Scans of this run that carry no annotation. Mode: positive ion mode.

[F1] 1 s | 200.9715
[(84.9400 12)  (85.9451 10)  (94.9405 9)  (94.9754 11)  (96.9374 100)  (97.9432 19)  (98.1041 11)  (98.9387 11)  (103.9758 11)  (109.9683 10)  (112.9521 8)  (113.9431 10)  (114.9479 40)  (115.9486 9)  (116.9479 10)  (131.9498 11)  (132.9610 17)  (133.9612 10)  (135.9772 10)  (137.9655 16)  (138.9650 8)  (141.9355 9)  (149.9601 7)  (155.9767 20)  (159.9490 10)  (161.0709 9)  (177.9589 11)  (188.0838 9)]

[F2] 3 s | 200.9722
[(84.9400 8)  (85.9449 10)  (92.9676 9)  (93.9746 13)  (94.0690 11)  (96.9389 100)  (97.9397 31)  (98.9394 10)  (100.9377 11)  (109.9701 11)  (111.9467 10)  (112.9310 27)  (113.9397 14)  (114.9438 15)  (115.9462 14)  (115.9599 13)  (125.9540 9)  (127.9331 9)  (128.9282 11)  (130.9392 12)  (132.9579 12)  (137.9589 13)  (140.9520 10)  (141.9316 24)  (159.0716 8)  (159.9490 11)  (165.9689 10)  (178.9692 11)]

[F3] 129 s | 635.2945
[(129.1020 8)  (136.0754 25)  (147.0773 12)  (181.0960 22)  (195.1123 6)  (203.1172 14)  (209.0900 9)  (215.1384 30)  (226.1177 7)  (244.1284 93)  (244.1645 15)  (245.0937 6)  (245.1286 20)  (258.1070 8)  (267.1147 14)  (292.1286 21)  (292.1624 6)  (293.1306 7)  (295.1099 7)  (300.1316 6)  (326.1695 9)  (328.1637 16)  (341.1808 100)  (342.1843 21)  (343.1909 9)  (391.2322 10)  (392.1634 20)  (421.1692 10)]

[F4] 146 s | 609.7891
[(110.0718 4)  (129.1021 5)  (147.1132 5)  (167.0822 5)  (169.1332 6)  (181.0976 2)  (185.0913 3)  (195.0762 7)  (196.0592 8)  (197.1276 3)  (213.0871 7)  (215.1387 100)  (216.1415 12)  (217.1336 13)  (218.1357 4)  (226.1553 4)  (229.1189 3)  (241.0800 3)  (244.1300 2)  (244.1649 29)  (245.1281 3)  (245.1672 3)  (259.0731 5)  (277.0850 10)  (292.1285 3)  (338.1340 3)  (455.2121 3)  (488.2856 8)]

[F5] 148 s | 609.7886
[(102.0552 6)  (110.0714 5)  (129.1018 9)  (147.1118 5)  (167.0810 8)  (169.1344 6)  (181.0978 11)  (183.1111 10)  (185.0921 7)  (195.0764 5)  (196.0604 13)  (197.1296 6)  (209.0924 11)  (213.0874 8)  (215.1388 100)  (216.1412 11)  (217.1326 22)  (226.1556 7)  (229.1168 12)  (244.1292 8)  (244.1659 38)  (245.1265 8)  (245.1681 7)  (259.0763 8)  (277.0851 15)  (338.1325 9)  (344.1840 6)  (488.2857 15)]

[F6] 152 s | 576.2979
[(101.0706 8)  (110.0714 16)  (120.0810 25)  (155.0923 17)  (195.1124 9)  (209.0918 9)  (215.1384 8)  (216.0975 8)  (217.0812 9)  (217.1201 100)  (218.1234 10)  (226.1187 25)  (234.1076 9)  (235.1180 28)  (245.1278 27)  (249.0980 11)  (259.1350 9)  (266.1241 29)  (314.1706 76)  (315.1680 15)  (331.1611 30)  (354.1762 7)  (363.1761 26)  (419.7181 9)  (428.2129 55)  (429.2163 11)  (500.2354 12)  (573.3123 9)]

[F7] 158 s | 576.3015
[(101.0712 7)  (110.0715 22)  (120.0809 11)  (155.0926 18)  (183.1491 7)  (195.1128 7)  (207.1237 6)  (217.1194 76)  (218.1233 6)  (226.1188 11)  (235.1188 35)  (245.1280 11)  (249.0980 11)  (259.1352 13)  (266.1248 33)  (314.1711 100)  (315.1700 15)  (331.1608 15)  (363.1773 33)  (364.1805 7)  (391.1705 6)  (419.7200 7)  (420.2195 6)  (428.2137 24)  (429.2155 7)  (500.2365 10)  (573.3120 10)  (576.2945 6)]

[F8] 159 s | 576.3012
[(101.0711 8)  (110.0714 25)  (120.0808 12)  (126.0551 6)  (155.0927 20)  (183.1488 8)  (195.1120 10)  (207.1240 7)  (217.1194 83)  (218.1240 9)  (226.1181 14)  (235.1192 39)  (245.1282 14)  (249.0978 13)  (259.1343 13)  (266.1245 39)  (267.1266 6)  (314.1711 100)  (315.1682 17)  (331.1609 20)  (363.1770 38)  (391.1725 6)  (405.7198 7)  (419.7191 7)  (428.2122 31)  (429.2162 10)  (500.2349 13)  (573.3126 10)]

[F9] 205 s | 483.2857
[(84.0448 4)  (86.0970 8)  (98.0599 5)  (126.0554 7)  (129.1017 7)  (155.0807 5)  (167.1181 5)  (169.1331 6)  (171.1128 4)  (183.1488 30)  (195.1117 9)  (197.1298 4)  (199.1079 4)  (211.1436 26)  (212.1031 5)  (215.1391 100)  (216.1418 12)  (229.1537 4)  (230.1120 9)  (294.1811 8)  (308.1953 20)  (312.1910 9)  (313.1502 5)  (365.2187 4)  (391.2338 10)  (409.2439 10)  (426.2678 6)  (440.2467 5)]

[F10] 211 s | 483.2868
[(86.0973 9)  (98.0603 7)  (126.0553 8)  (126.0914 4)  (167.1186 5)  (169.1343 5)  (181.0980 4)  (183.1486 39)  (195.1126 9)  (211.1442 25)  (212.1020 5)  (212.1447 4)  (215.1392 100)  (216.1426 9)  (230.1124 6)  (294.1799 8)  (308.1962 14)  (312.1919 7)  (313.1506 4)  (316.1864 4)  (365.2173 5)  (391.2337 9)  (409.2426 11)  (410.2476 3)  (421.2799 4)  (426.2690 7)  (427.2704 3)  (440.2493 6)]

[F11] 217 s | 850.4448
[(132.0808 12)  (183.1493 9)  (201.1387 42)  (211.1435 6)  (217.1323 8)  (229.1339 37)  (230.1133 44)  (244.1298 13)  (245.1279 14)  (257.1285 79)  (258.1303 10)  (264.1356 7)  (341.1805 7)  (349.2222 18)  (360.1907 23)  (377.2175 19)  (383.2285 11)  (411.2014 36)  (412.2052 7)  (440.2485 8)  (444.2434 7)  (508.2566 7)  (593.3439 34)  (594.3461 11)  (621.3392 60)  (622.3402 24)  (627.3479 7)  (850.4440 100)]

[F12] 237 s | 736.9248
[(116.0704 7)  (155.0797 4)  (169.1330 4)  (183.1492 5)  (200.1388 7)  (211.1421 6)  (212.1028 5)  (213.1227 100)  (214.1263 15)  (215.1368 11)  (217.1314 4)  (226.1167 5)  (228.1344 6)  (229.1537 18)  (230.1133 6)  (233.1275 4)  (244.1287 9)  (245.1246 7)  (308.1945 3)  (312.1892 4)  (326.2059 9)  (331.1587 4)  (360.1920 3)  (376.1859 4)  (409.2386 5)  (537.2999 5)  (620.3403 4)  (638.3479 8)]

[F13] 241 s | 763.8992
[(130.0494 3)  (136.0754 4)  (147.0767 17)  (155.0821 5)  (183.1493 7)  (211.1440 6)  (217.1335 8)  (226.1198 3)  (227.1028 7)  (229.1557 7)  (230.1141 8)  (235.1431 4)  (244.1295 100)  (245.1310 16)  (252.1340 4)  (263.1391 9)  (282.1104 4)  (326.2076 9)  (337.2233 15)  (338.2291 3)  (360.1917 6)  (365.2191 11)  (399.2025 3)  (413.2043 6)  (538.3605 4)  (609.3384 8)  (656.3224 10)  (657.3286 4)]

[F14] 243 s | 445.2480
[(119.0500 4)  (120.0816 10)  (127.0875 17)  (136.0773 100)  (137.0802 9)  (155.0830 42)  (183.1505 6)  (217.1358 55)  (218.1380 8)  (229.1566 78)  (230.1593 9)  (233.1311 4)  (235.1463 27)  (236.1497 5)  (240.1739 3)  (245.1303 29)  (246.1335 5)  (252.1356 5)  (254.1518 4)  (263.1399 7)  (286.1783 19)  (302.1507 7)  (337.2248 4)  (360.1955 4)  (371.2105 4)  (383.2318 20)  (384.2340 5)  (399.2044 16)]

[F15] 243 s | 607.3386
[(116.0706 5)  (120.0810 6)  (133.0618 7)  (136.0771 16)  (155.0827 19)  (183.1505 26)  (185.1670 16)  (200.1412 5)  (211.1469 5)  (213.0883 21)  (213.1613 17)  (215.1383 5)  (217.1352 19)  (229.1559 8)  (230.1154 100)  (231.1173 12)  (233.1296 4)  (240.1708 7)  (245.1301 14)  (252.1354 10)  (261.1271 5)  (337.2255 25)  (338.2296 10)  (365.2201 16)  (376.2264 5)  (399.2060 6)  (408.1931 7)  (594.3263 8)]

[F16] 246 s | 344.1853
[(84.0817 15)  (93.0451 8)  (110.0729 100)  (116.0735 15)  (120.0822 14)  (128.0728 12)  (129.1037 20)  (130.0890 11)  (147.1121 18)  (155.0990 8)  (156.0782 12)  (167.0922 13)  (167.1177 9)  (178.1348 12)  (182.1148 25)  (184.1131 12)  (185.0727 9)  (194.1096 9)  (213.1264 11)  (221.1437 11)  (223.1082 11)  (240.1334 14)  (244.1686 14)  (268.1626 13)  (278.1460 11)  (313.1568 11)  (329.1571 11)  (341.1825 14)]

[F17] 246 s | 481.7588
[(86.0993 4)  (103.0557 7)  (110.0738 6)  (116.0728 8)  (120.0824 100)  (121.0866 8)  (141.1052 5)  (143.1209 6)  (169.0992 6)  (171.1165 7)  (197.1302 5)  (199.1108 32)  (217.1366 44)  (223.1104 19)  (227.1060 56)  (228.1097 7)  (229.1564 7)  (244.1291 5)  (245.1315 31)  (246.1361 7)  (268.1699 6)  (298.1778 6)  (326.1747 29)  (327.1775 4)  (374.1714 5)  (443.2360 5)  (471.2315 8)  (472.2289 5)]

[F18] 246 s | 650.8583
[(120.0824 6)  (136.0773 7)  (155.0853 13)  (173.1306 32)  (183.1520 21)  (197.1310 5)  (201.1262 46)  (211.1461 12)  (213.0904 15)  (217.1360 15)  (229.1576 16)  (230.1164 100)  (231.1193 14)  (240.1738 8)  (244.1314 8)  (245.1297 11)  (252.1380 12)  (261.1283 5)  (263.1427 5)  (300.1956 27)  (310.2169 5)  (337.2276 27)  (338.2308 5)  (365.2230 23)  (366.2254 5)  (581.3514 5)  (594.3315 15)  (609.3449 8)]

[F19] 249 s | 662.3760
[(120.0821 5)  (148.0621 4)  (169.1348 5)  (197.1296 8)  (199.1087 8)  (209.0926 6)  (217.1346 4)  (245.1158 100)  (246.1181 12)  (280.1673 3)  (296.1982 6)  (297.1908 4)  (298.1782 19)  (342.1835 14)  (355.1635 4)  (369.2537 4)  (395.2674 4)  (397.2469 18)  (398.2491 4)  (427.2730 5)  (455.2677 9)  (472.2945 4)  (496.3158 15)  (497.3174 4)  (555.3333 4)  (583.3273 16)  (584.3307 6)  (593.3683 4)]

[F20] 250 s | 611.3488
[(101.0708 4)  (120.0810 10)  (126.0547 4)  (148.0604 4)  (169.1341 19)  (181.0973 5)  (195.1133 7)  (197.1291 40)  (209.0923 6)  (217.1338 7)  (227.1025 4)  (245.1145 100)  (246.1172 10)  (295.1889 6)  (296.1966 28)  (297.2004 5)  (342.1813 18)  (355.1613 5)  (367.2708 4)  (393.2501 4)  (395.2647 13)  (427.2707 8)  (455.2651 14)  (472.2910 5)  (492.3169 7)  (555.3289 4)  (583.3235 17)  (584.3265 6)]

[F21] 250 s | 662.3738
[(120.0807 6)  (148.0608 4)  (169.1339 4)  (197.1288 7)  (199.1078 6)  (209.0931 6)  (217.1339 5)  (227.1035 5)  (242.1492 4)  (244.1293 4)  (245.1143 100)  (246.1170 10)  (296.1968 6)  (298.1767 16)  (342.1812 11)  (355.1614 4)  (369.2498 3)  (397.2445 16)  (398.2480 5)  (427.2682 5)  (455.2654 10)  (472.2900 5)  (496.3128 17)  (497.3156 5)  (555.3293 3)  (583.3232 16)  (584.3266 6)  (593.3647 4)]

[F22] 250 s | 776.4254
[(120.0812 8)  (169.1341 9)  (183.1505 12)  (197.1283 16)  (215.1397 14)  (217.1336 9)  (227.1034 8)  (229.1541 18)  (230.1141 33)  (244.1290 16)  (245.1139 100)  (246.1172 14)  (296.1975 16)  (326.2088 13)  (331.1608 20)  (342.1815 12)  (355.1638 7)  (397.2423 8)  (455.2619 15)  (472.2890 12)  (473.2923 7)  (496.3118 8)  (530.2986 8)  (583.3229 28)  (584.3231 8)  (608.3366 9)  (725.4172 17)  (774.4237 9)]

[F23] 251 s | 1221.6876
[(169.1349 6)  (197.1283 9)  (229.1550 5)  (230.1154 5)  (244.1300 5)  (245.1129 4)  (296.1968 20)  (297.1992 6)  (326.2083 6)  (342.1814 7)  (367.2731 5)  (395.2630 12)  (455.2657 10)  (492.3174 15)  (583.3245 23)  (584.3275 13)  (682.3914 6)  (827.4312 84)  (828.4313 33)  (829.4354 9)  (849.5219 13)  (850.5271 7)  (926.4979 11)  (977.5792 23)  (978.5822 16)  (1025.5665 7)  (1026.5729 5)  (1221.6884 100)]

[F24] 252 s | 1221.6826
[(116.0702 15)  (197.1267 20)  (213.1230 23)  (215.1402 17)  (217.1323 14)  (229.1566 26)  (244.1258 23)  (263.1380 17)  (296.1951 15)  (326.2063 37)  (341.1787 19)  (395.2620 22)  (428.2091 19)  (455.2658 14)  (583.3240 51)  (584.3233 21)  (682.3891 17)  (827.4277 100)  (828.4256 43)  (829.4338 18)  (849.5136 16)  (926.4907 28)  (927.4835 24)  (978.5820 25)  (1025.5680 15)  (1026.5629 18)  (1219.6869 14)  (1221.6853 72)]

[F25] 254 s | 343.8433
[(83.0606 12)  (84.0811 12)  (93.0444 14)  (110.0714 100)  (116.0737 14)  (120.0807 11)  (129.1015 15)  (130.0887 18)  (155.0920 16)  (161.1044 11)  (166.0571 11)  (175.1031 19)  (181.0932 12)  (186.1247 12)  (190.0990 14)  (213.1247 11)  (217.1352 15)  (226.1559 17)  (227.1156 11)  (231.1517 16)  (232.1254 13)  (240.1302 14)  (244.1630 14)  (266.1612 18)  (268.1250 14)  (288.1514 17)  (328.1610 11)  (341.1821 17)]

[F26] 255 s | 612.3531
[(120.0808 21)  (169.1331 14)  (171.1488 73)  (195.1119 13)  (197.1279 22)  (199.1074 52)  (199.1440 100)  (200.1465 16)  (217.1328 28)  (227.1018 59)  (229.1182 27)  (245.1221 32)  (247.1280 12)  (296.1953 14)  (326.1688 9)  (342.1803 46)  (343.1825 10)  (344.1808 75)  (345.1830 12)  (358.2114 15)  (427.2680 20)  (455.2638 44)  (456.2669 11)  (472.2905 17)  (486.2686 16)  (555.3284 13)  (583.3211 67)  (584.3234 20)]

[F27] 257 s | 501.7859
[(86.0967 12)  (120.0809 28)  (127.0867 15)  (129.1004 7)  (136.0752 45)  (137.0790 8)  (155.0815 33)  (183.1485 10)  (185.1638 44)  (186.1687 10)  (197.1273 7)  (213.1594 23)  (217.1326 52)  (218.1347 11)  (229.1547 100)  (230.1562 17)  (233.1279 20)  (245.1275 37)  (261.1226 18)  (263.1367 8)  (268.1657 10)  (286.1750 26)  (302.1491 8)  (337.2238 9)  (383.2279 29)  (384.2319 10)  (399.2013 14)  (408.1878 7)]

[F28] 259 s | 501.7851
[(110.0709 38)  (116.0714 18)  (120.0799 57)  (127.0858 29)  (129.1006 18)  (136.0757 34)  (155.0806 23)  (169.1334 19)  (171.1491 20)  (183.1497 43)  (185.1632 34)  (195.1126 35)  (197.1257 19)  (211.1453 16)  (212.1452 19)  (215.1408 24)  (217.1332 36)  (226.1165 20)  (229.1542 100)  (233.1255 26)  (245.1292 42)  (263.1357 28)  (268.1621 19)  (326.2039 16)  (342.1771 32)  (356.2121 27)  (358.2129 16)  (472.2920 16)]

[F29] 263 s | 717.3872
[(120.0805 10)  (169.1338 38)  (197.1290 10)  (217.1329 9)  (229.1537 5)  (245.1137 100)  (246.1170 12)  (268.2011 7)  (292.1286 9)  (296.1962 7)  (310.1401 24)  (342.1807 20)  (381.2124 29)  (382.2149 8)  (409.2072 52)  (410.2102 11)  (427.2683 7)  (455.2637 18)  (456.2667 5)  (472.2893 10)  (480.2793 10)  (486.2690 6)  (508.2757 34)  (509.2780 8)  (555.3294 6)  (583.3227 38)  (584.3245 15)  (607.3416 9)]

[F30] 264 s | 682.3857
[(110.0717 16)  (169.1326 18)  (173.1283 27)  (183.1501 28)  (195.1126 15)  (197.1286 30)  (211.1448 19)  (215.1389 19)  (217.1302 13)  (226.1166 38)  (227.1062 26)  (229.1554 28)  (230.1148 28)  (243.1337 23)  (245.1235 19)  (263.1405 74)  (264.1410 18)  (296.1943 16)  (326.2061 14)  (340.1602 31)  (342.1908 17)  (344.1789 32)  (360.1902 100)  (361.1921 16)  (453.2431 19)  (455.2626 14)  (583.3191 20)  (594.3183 13)]

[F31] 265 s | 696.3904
[(120.0803 8)  (155.1167 10)  (167.1171 5)  (183.1131 7)  (195.1134 7)  (197.1280 7)  (200.1389 47)  (201.1416 9)  (217.1328 12)  (228.1334 13)  (245.1132 100)  (246.1164 13)  (308.1953 9)  (314.1846 6)  (342.1808 20)  (343.1841 7)  (358.2104 6)  (409.2425 9)  (427.2695 11)  (455.2635 18)  (456.2653 7)  (472.2882 10)  (486.2686 6)  (537.3016 6)  (583.3218 29)  (584.3244 11)  (620.3374 6)  (638.3481 12)]

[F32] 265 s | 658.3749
[(120.0804 18)  (167.1165 9)  (169.1330 20)  (183.1480 14)  (195.1119 10)  (197.1287 26)  (199.1081 16)  (211.1432 13)  (217.1332 28)  (227.1021 23)  (229.1177 10)  (229.1538 18)  (245.1136 100)  (246.1155 22)  (255.1122 9)  (296.1952 23)  (342.1800 32)  (344.1795 34)  (395.2637 12)  (409.2404 9)  (427.2696 16)  (455.2628 27)  (472.2874 14)  (486.2685 11)  (583.3210 50)  (584.3256 16)  (620.3388 9)  (638.3461 14)]

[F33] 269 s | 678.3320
[(116.0708 7)  (120.0805 3)  (126.0532 2)  (169.1322 3)  (183.1485 61)  (184.1512 8)  (211.1437 58)  (212.1453 6)  (226.1171 2)  (227.1037 3)  (229.1539 16)  (230.1129 4)  (230.1590 3)  (240.0510 5)  (244.1283 3)  (245.1185 3)  (258.0609 15)  (325.1396 100)  (326.1414 15)  (326.2064 26)  (327.2072 5)  (353.1344 53)  (354.1391 11)  (450.1852 10)  (451.1912 3)  (535.2747 4)  (563.2676 6)  (675.3478 2)]

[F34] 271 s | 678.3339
[(116.0704 8)  (120.0814 2)  (183.1491 57)  (184.1517 4)  (185.1635 2)  (211.1433 56)  (212.1457 5)  (229.1544 12)  (230.1110 3)  (230.1556 2)  (240.0515 6)  (244.1299 3)  (258.0608 14)  (259.0653 2)  (307.1296 2)  (325.1402 100)  (326.1426 21)  (326.2058 25)  (327.1477 2)  (327.2083 5)  (353.1349 53)  (354.1371 8)  (355.1397 2)  (450.1871 12)  (451.1906 3)  (535.2778 2)  (563.2693 5)  (678.3359 3)]

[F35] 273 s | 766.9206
[(169.1337 58)  (197.1278 17)  (199.1080 21)  (227.1025 40)  (229.1174 11)  (245.1268 16)  (247.1264 14)  (268.2004 12)  (292.1282 15)  (296.1957 14)  (310.1393 28)  (342.1802 20)  (344.1812 74)  (345.1845 20)  (381.2127 44)  (382.2150 15)  (409.2069 100)  (410.2103 22)  (427.2682 15)  (455.2634 22)  (472.2922 11)  (480.2808 25)  (508.2749 64)  (509.2776 19)  (555.3268 13)  (583.3204 64)  (584.3246 25)  (607.3444 16)]

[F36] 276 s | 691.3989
[(120.0809 50)  (169.1335 25)  (183.1495 79)  (195.1117 37)  (197.1279 32)  (199.1068 55)  (211.1446 94)  (217.1331 29)  (227.1029 83)  (245.1259 59)  (250.1189 57)  (326.1999 26)  (335.2045 26)  (342.1795 63)  (344.1797 100)  (358.2096 32)  (363.2008 27)  (376.2142 24)  (421.2800 26)  (427.2649 32)  (455.2628 76)  (460.2681 26)  (472.2896 34)  (486.2697 32)  (583.3200 97)  (584.3235 68)  (620.3302 26)  (638.3486 28)]

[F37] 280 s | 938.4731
[(86.0955 8)  (120.0811 9)  (183.1479 11)  (197.1282 12)  (211.1412 9)  (212.0999 10)  (215.1384 10)  (226.1180 8)  (227.0998 13)  (229.1550 25)  (230.1130 21)  (244.1296 23)  (245.1247 13)  (252.1441 11)  (323.1837 10)  (326.2086 11)  (341.1797 8)  (344.1794 22)  (351.1805 17)  (360.1904 9)  (383.2271 10)  (455.2593 10)  (530.2891 7)  (583.3233 15)  (584.3233 7)  (595.3005 14)  (861.5187 7)  (938.4719 100)]

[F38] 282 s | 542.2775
[(116.0707 25)  (120.0554 29)  (120.0808 16)  (129.1028 17)  (136.0747 100)  (155.0816 64)  (167.0821 21)  (169.0973 18)  (173.0928 18)  (183.1496 53)  (187.1070 29)  (211.1430 19)  (213.0869 81)  (215.1002 16)  (217.1335 50)  (229.1544 55)  (245.1268 53)  (252.1357 28)  (261.1227 17)  (266.1299 48)  (273.1168 17)  (284.1581 60)  (312.1540 31)  (337.2231 44)  (365.2167 38)  (447.2216 38)  (466.2297 28)  (475.2141 38)]

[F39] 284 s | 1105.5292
[(129.1042 7)  (199.1137 6)  (211.1457 6)  (215.1423 5)  (227.1003 14)  (229.1564 4)  (230.1129 9)  (244.1291 5)  (245.1108 10)  (263.1108 4)  (308.1662 4)  (326.2072 5)  (327.2072 9)  (344.1788 27)  (345.1855 12)  (383.2238 8)  (428.2111 5)  (472.2361 4)  (543.2896 5)  (556.3312 4)  (583.3197 15)  (926.4904 11)  (927.4954 9)  (985.4777 5)  (1032.6107 4)  (1084.5454 6)  (1085.5435 4)  (1105.5262 100)]

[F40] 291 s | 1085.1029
[(227.1005 32)  (245.1205 12)  (308.1921 12)  (312.1501 12)  (326.2053 11)  (342.1819 12)  (343.1814 11)  (344.1795 100)  (345.1840 19)  (365.2144 25)  (409.2413 14)  (473.2545 11)  (537.2949 16)  (577.2921 15)  (583.3207 39)  (584.3284 20)  (585.3319 12)  (638.3483 20)  (639.3562 18)  (676.3621 14)  (839.4288 11)  (848.4448 12)  (926.4946 39)  (927.4940 30)  (1032.6000 16)  (1032.6110 15)  (1033.6056 16)  (1083.5419 61)]

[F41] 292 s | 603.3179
[(86.0956 39)  (110.0720 28)  (120.0822 39)  (129.1016 31)  (130.0490 23)  (136.0742 21)  (148.0563 23)  (157.0945 23)  (181.0983 23)  (211.1452 23)  (217.1278 23)  (229.1544 22)  (230.1142 23)  (244.1324 29)  (245.1126 100)  (252.1503 60)  (263.1385 26)  (300.1688 23)  (326.2083 25)  (351.2192 40)  (352.2160 24)  (355.1663 27)  (374.7146 29)  (379.2098 62)  (454.2015 22)  (494.2492 25)  (534.2633 24)  (601.2909 26)]

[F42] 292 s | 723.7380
[(120.0805 27)  (126.0555 25)  (136.0801 23)  (183.1491 31)  (199.1045 32)  (211.1415 28)  (212.0978 21)  (215.1393 21)  (217.1316 38)  (227.1035 63)  (229.1530 100)  (230.1132 21)  (244.1290 31)  (245.1228 33)  (261.1360 29)  (268.1257 22)  (289.1319 22)  (326.1685 21)  (326.2012 58)  (341.1869 30)  (344.1786 40)  (358.2123 26)  (368.2004 37)  (386.1749 21)  (415.2568 24)  (455.2670 23)  (503.2250 21)  (583.3205 40)]

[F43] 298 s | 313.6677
[(110.0697 7)  (116.0703 15)  (118.0400 6)  (136.9777 4)  (146.0361 10)  (149.0588 5)  (160.0486 11)  (166.1068 7)  (176.1163 5)  (187.0679 5)  (188.0439 54)  (189.0499 6)  (189.0756 8)  (193.0778 6)  (205.0728 23)  (206.0554 49)  (217.0730 10)  (227.0947 5)  (231.0859 12)  (231.1249 31)  (232.1291 5)  (245.0708 5)  (259.1224 5)  (273.1324 100)  (274.1375 22)  (279.2098 4)  (301.1258 11)  (305.7040 4)]

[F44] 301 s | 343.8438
[(84.0801 23)  (93.0444 16)  (110.0711 100)  (120.0783 10)  (125.0719 8)  (129.1005 12)  (130.0855 28)  (135.0282 8)  (136.0759 10)  (139.0912 8)  (147.1108 9)  (155.0944 9)  (166.1333 11)  (175.1054 9)  (181.1402 12)  (195.0770 10)  (203.1289 10)  (231.1254 9)  (240.1303 16)  (244.1614 18)  (263.1043 8)  (266.1603 13)  (280.1525 8)  (288.1505 9)  (296.1363 11)  (309.2033 13)  (313.1839 13)  (341.1805 12)]

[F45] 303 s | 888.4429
[(156.0763 31)  (159.0762 19)  (164.0560 20)  (182.0614 19)  (217.1351 31)  (229.1538 94)  (230.1588 20)  (244.1261 21)  (245.1138 30)  (252.2088 18)  (253.1409 23)  (286.1743 39)  (310.6765 20)  (344.1790 25)  (345.1747 23)  (359.1645 53)  (383.2269 100)  (384.2306 59)  (408.2103 18)  (439.2863 20)  (447.7380 20)  (507.2276 22)  (519.0247 20)  (528.9163 22)  (622.5294 18)  (661.3647 20)  (698.9660 20)  (761.2607 21)]

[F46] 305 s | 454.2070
[(84.0821 6)  (110.0714 7)  (110.0991 6)  (129.0984 7)  (154.0671 5)  (155.0853 6)  (167.0583 9)  (167.1127 5)  (185.0698 14)  (185.1026 6)  (189.0714 5)  (195.0573 6)  (195.1077 6)  (212.0804 28)  (213.0661 16)  (216.1416 7)  (217.1236 6)  (218.0747 5)  (224.0778 8)  (237.0789 6)  (247.1302 5)  (262.1362 8)  (280.1441 100)  (281.1443 20)  (308.1376 9)  (311.1322 5)  (322.1604 9)  (331.1520 5)]

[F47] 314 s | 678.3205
[(84.0646 4)  (110.0700 7)  (116.0708 14)  (155.0966 5)  (169.1369 5)  (183.1486 85)  (184.1535 9)  (211.1432 62)  (212.1474 10)  (227.1058 4)  (229.1547 11)  (240.0365 22)  (241.0486 4)  (257.0625 4)  (258.0504 33)  (266.1212 4)  (269.0672 6)  (322.1682 6)  (325.1275 100)  (326.1302 20)  (326.2077 23)  (327.1315 6)  (353.1231 76)  (354.1255 19)  (355.1292 6)  (450.1768 13)  (451.1761 12)  (452.1874 5)]

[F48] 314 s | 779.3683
[(87.1024 4)  (115.0850 5)  (183.1464 6)  (185.0676 4)  (198.1227 4)  (212.9682 4)  (217.1336 4)  (226.1165 12)  (229.1529 4)  (230.1118 5)  (231.1121 4)  (238.1238 4)  (255.0707 4)  (280.1431 80)  (281.1441 19)  (283.1112 4)  (308.1387 100)  (309.1411 30)  (326.2047 5)  (355.1574 8)  (356.1591 4)  (373.1719 3)  (385.1701 3)  (440.1952 4)  (472.2385 20)  (473.2368 6)  (582.2859 4)  (777.3103 4)]

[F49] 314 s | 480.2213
[(84.0456 7)  (112.0748 8)  (120.0794 10)  (126.0587 5)  (156.0805 6)  (159.0888 7)  (167.0607 7)  (176.9800 5)  (183.1166 5)  (185.0691 9)  (187.1098 6)  (195.0522 8)  (213.0653 10)  (238.0985 7)  (248.1624 8)  (266.1273 100)  (267.0999 9)  (267.1313 22)  (267.1956 7)  (274.0986 8)  (281.0364 6)  (287.1844 6)  (294.1273 12)  (302.1607 5)  (331.0947 6)  (341.2453 8)  (344.1403 6)  (365.1960 7)]

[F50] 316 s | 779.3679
[(110.0720 6)  (126.0609 4)  (129.1014 5)  (147.1085 5)  (183.0767 4)  (183.1521 4)  (198.1259 5)  (203.1019 4)  (213.0651 4)  (222.1266 5)  (226.1183 16)  (229.0938 4)  (229.1509 7)  (230.1552 4)  (253.1678 4)  (280.1441 76)  (280.1969 5)  (281.1472 31)  (308.1379 100)  (309.1398 32)  (310.1482 4)  (355.1583 14)  (358.1634 4)  (384.2242 5)  (399.6772 4)  (455.2210 6)  (472.2363 27)  (473.2504 12)]

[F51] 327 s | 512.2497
[(101.1173 4)  (129.1009 3)  (130.0511 5)  (130.1016 4)  (136.9358 3)  (151.1060 4)  (166.1299 3)  (167.0591 5)  (169.0646 4)  (183.1519 4)  (185.0720 5)  (186.0715 3)  (195.0559 8)  (196.0859 3)  (209.0910 5)  (212.0815 16)  (213.0666 9)  (235.1291 6)  (262.1347 4)  (266.1273 4)  (269.1243 4)  (270.1539 3)  (280.1434 100)  (281.1461 25)  (308.1393 28)  (309.1398 7)  (464.0477 3)  (509.2355 4)]

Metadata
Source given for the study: environmental samples
MS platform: maXis
Study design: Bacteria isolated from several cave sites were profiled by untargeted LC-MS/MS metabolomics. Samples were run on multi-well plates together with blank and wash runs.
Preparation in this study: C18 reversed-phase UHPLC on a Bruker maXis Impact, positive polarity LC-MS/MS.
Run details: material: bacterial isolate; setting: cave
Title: Cave Bacteria Metabolic Profiling
